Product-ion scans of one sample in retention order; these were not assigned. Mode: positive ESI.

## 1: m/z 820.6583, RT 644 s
Peak m/z,abundance
158.9522,8
175.0181,7
184.0673,10
226.9505,8
264.2026,5
264.2725,5
626.5837,6
668.5776,7
680.5880,14
681.6204,17
687.5836,6
741.5975,6
742.6127,7
820.6643,100

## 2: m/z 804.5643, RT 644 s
Peak m/z,abundance
135.0020,11
146.9813,23
184.0730,100
200.9481,10
226.9485,50
430.9168,8
619.4638,22
668.5950,71
669.4846,9
669.5317,15
669.5983,30
670.5562,8
670.6180,12
802.5399,8

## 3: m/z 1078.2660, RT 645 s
Peak m/z,abundance
226.9473,51
294.9275,7
300.0626,8
355.0613,17
356.0748,13
357.0678,15
361.0256,6
362.9235,18
371.1069,9
372.0999,8
430.9073,7
808.5145,6
876.7091,6
1078.2687,100

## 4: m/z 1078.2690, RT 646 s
Peak m/z,abundance
167.0559,4
226.9485,26
294.9418,6
299.0682,5
355.0647,10
356.0683,8
357.0652,12
359.0309,5
360.0278,7
362.9274,13
371.0934,8
429.0963,6
430.0809,5
1078.2679,100

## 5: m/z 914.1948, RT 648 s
Peak m/z,abundance
158.9638,14
226.9492,41
243.9438,7
299.0634,11
356.0694,8
357.0590,8
359.0229,8
373.0823,8
843.4791,11
843.5439,23
844.5331,20
848.6603,8
850.6715,9
914.1932,100

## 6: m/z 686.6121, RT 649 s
Peak m/z,abundance
184.0658,4
216.9288,5
226.9487,8
239.1021,5
321.1600,5
359.0241,7
364.3258,6
365.3411,4
406.3694,4
619.5204,7
654.6191,6
655.6082,7
684.6416,7
686.6041,100

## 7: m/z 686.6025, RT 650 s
Peak m/z,abundance
184.0827,3
226.9417,3
321.1591,3
364.3419,3
406.3721,2
616.5651,2
619.5389,5
620.5330,2
621.5394,3
653.5946,2
654.5364,3
654.6343,5
655.6268,4
686.6041,100

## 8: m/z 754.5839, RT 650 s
Peak m/z,abundance
184.0709,18
216.9284,3
226.9554,5
387.2433,3
686.4244,5
686.5992,100
687.5060,9
687.6034,42
688.6193,26
689.6181,7
708.5788,4
710.3901,4
711.4107,5
712.3716,5

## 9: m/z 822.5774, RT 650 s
Peak m/z,abundance
158.9634,2
226.9530,6
686.4247,3
686.4651,4
686.6002,100
687.5093,5
687.6050,41
688.5149,3
688.6146,35
689.5469,3
689.6180,7
690.6234,2
820.6167,8
820.6666,19

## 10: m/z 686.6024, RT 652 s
Peak m/z,abundance
158.9710,2
184.0641,3
226.9494,2
321.1674,2
349.2035,2
359.0064,2
364.3184,2
378.3439,3
616.5604,2
619.5247,3
654.6285,3
655.6403,3
684.6165,3
686.6052,100

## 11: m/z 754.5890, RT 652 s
Peak m/z,abundance
184.0701,9
226.9487,4
617.5975,2
619.5208,5
619.5657,2
686.4463,6
686.6013,100
687.6093,48
688.4244,2
688.6138,44
689.6228,13
690.6208,3
708.5835,4
711.3768,4

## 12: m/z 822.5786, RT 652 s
Peak m/z,abundance
158.9634,3
226.9470,6
643.4660,3
686.4387,7
686.5997,100
687.4584,3
687.6061,58
688.4855,4
688.5280,3
688.6145,37
689.5882,6
689.6287,16
690.6331,2
820.6783,6

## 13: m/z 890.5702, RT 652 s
Peak m/z,abundance
158.9637,80
226.9503,100
227.9562,5
228.9559,4
359.0052,3
430.8942,4
686.5408,4
686.6019,25
687.6046,11
688.6117,11
820.6533,6
822.6279,4
826.5095,3
835.4900,3

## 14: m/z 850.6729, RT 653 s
Peak m/z,abundance
133.1025,6
146.9808,17
158.9647,5
184.0763,9
200.9482,5
226.9517,10
647.5011,8
669.4903,22
670.4935,14
718.6274,6
793.4130,6
793.4770,5
848.6528,4
850.6709,100

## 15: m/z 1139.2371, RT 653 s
Peak m/z,abundance
226.9484,39
294.9286,7
299.0552,7
355.0747,7
357.0555,7
362.9227,14
430.0469,9
430.8809,8
430.9125,14
431.0774,7
1137.0050,6
1137.0498,9
1137.2383,92
1139.2347,100

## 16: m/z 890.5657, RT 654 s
Peak m/z,abundance
146.9741,5
158.9639,84
159.9719,4
226.9496,100
362.9339,4
552.9623,3
686.6119,17
687.6155,12
688.5933,6
688.6273,8
689.6292,6
820.6533,6
821.6234,4
823.6539,3

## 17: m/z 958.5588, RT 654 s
Peak m/z,abundance
158.9632,32
159.9616,2
226.9511,100
227.9539,2
228.9514,2
243.9385,2
294.9373,10
430.9096,3
686.6031,15
687.5312,2
687.6208,5
688.6277,5
689.6233,2
821.6553,2

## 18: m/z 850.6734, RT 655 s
Peak m/z,abundance
146.9790,10
158.9592,4
184.0699,6
200.9577,3
226.9481,4
647.5093,6
669.4817,19
670.4753,7
784.4762,3
793.2634,3
793.3855,4
793.4660,8
794.4891,3
850.6693,100

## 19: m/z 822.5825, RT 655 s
Peak m/z,abundance
158.9665,6
184.0656,4
226.9532,6
643.4319,3
643.4685,3
644.4722,3
686.4258,5
686.6050,100
687.6138,50
688.6171,39
689.6163,21
820.4743,3
820.6232,7
820.6749,10

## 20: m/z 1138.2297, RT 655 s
Peak m/z,abundance
158.9586,7
200.9487,13
226.9516,54
270.9779,13
294.9377,9
299.0432,9
336.9287,10
355.0729,15
356.0683,12
358.9417,7
362.9315,16
430.9162,8
498.9154,8
1138.2391,100

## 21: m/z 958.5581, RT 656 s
Peak m/z,abundance
158.9213,3
158.9628,26
226.9510,100
227.9535,3
228.9541,2
294.9206,8
686.5990,14
687.6046,7
688.6128,11
689.6207,3
820.7166,3
821.6724,3
823.6797,3
827.5505,3

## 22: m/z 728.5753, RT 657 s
Peak m/z,abundance
184.0693,7
226.9545,6
543.4895,7
656.6237,6
657.5880,18
658.5439,8
660.5127,15
660.5916,100
661.5878,36
662.5685,9
662.6227,14
663.5855,10
685.4272,29
686.4244,10

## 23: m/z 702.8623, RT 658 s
Peak m/z,abundance
158.9641,26
184.0725,21
185.0680,3
217.0996,2
226.9501,100
227.9593,8
228.9560,3
294.9294,8
335.1755,13
362.9336,8
364.3190,3
430.8770,2
700.6201,3
700.7012,3

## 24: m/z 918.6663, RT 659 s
Peak m/z,abundance
135.0056,7
158.9638,9
226.9491,28
669.4849,9
793.4662,13
850.5494,7
850.6751,100
851.6652,39
852.5550,16
852.6274,11
852.6744,13
853.5655,8
915.2034,11
916.1903,12

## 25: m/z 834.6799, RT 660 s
Peak m/z,abundance
158.9603,8
184.0733,30
185.0795,6
226.9511,36
264.2744,4
294.9412,6
362.9259,11
430.9132,5
763.1154,3
764.1773,6
765.1717,6
832.5872,4
832.6611,4
834.6749,100

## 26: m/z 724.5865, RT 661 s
Peak m/z,abundance
226.9383,5
339.1501,6
357.1620,22
656.4629,8
656.5928,100
657.5092,7
657.6038,50
658.5973,11
660.5294,7
660.5884,20
661.5784,4
685.3780,8
685.4331,36
686.4334,14

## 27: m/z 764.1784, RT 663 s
Peak m/z,abundance
167.0546,14
225.0415,6
239.0979,8
240.0944,6
299.0610,16
300.0634,9
301.0577,13
302.0528,5
356.0711,5
359.0307,7
360.0243,6
361.0189,10
417.0360,6
764.1741,100

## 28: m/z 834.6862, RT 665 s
Peak m/z,abundance
158.9461,3
184.0735,14
226.9523,17
270.9687,1
294.9362,2
362.9303,4
430.9105,2
763.1659,3
764.1589,3
765.1661,3
766.1908,3
767.1790,2
832.5903,1
834.6827,100

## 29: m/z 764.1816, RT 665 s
Peak m/z,abundance
167.0547,10
169.0492,7
225.0440,6
226.9514,9
239.0936,8
240.0931,7
299.0644,19
300.0609,17
301.0594,21
302.0586,7
356.0742,7
359.0270,6
361.0291,15
764.1815,100

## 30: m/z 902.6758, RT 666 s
Peak m/z,abundance
158.9639,7
226.9520,31
362.9248,11
430.9100,11
719.4985,5
764.1933,6
834.5212,7
834.6819,100
835.4988,6
835.5886,8
835.6862,56
836.6848,13
837.6422,4
837.6925,4

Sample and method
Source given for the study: animalia
Instrument: maXis
Preparation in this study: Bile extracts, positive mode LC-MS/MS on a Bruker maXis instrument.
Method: positive mode LC-MS/MS, maXis
Material: bile
Title: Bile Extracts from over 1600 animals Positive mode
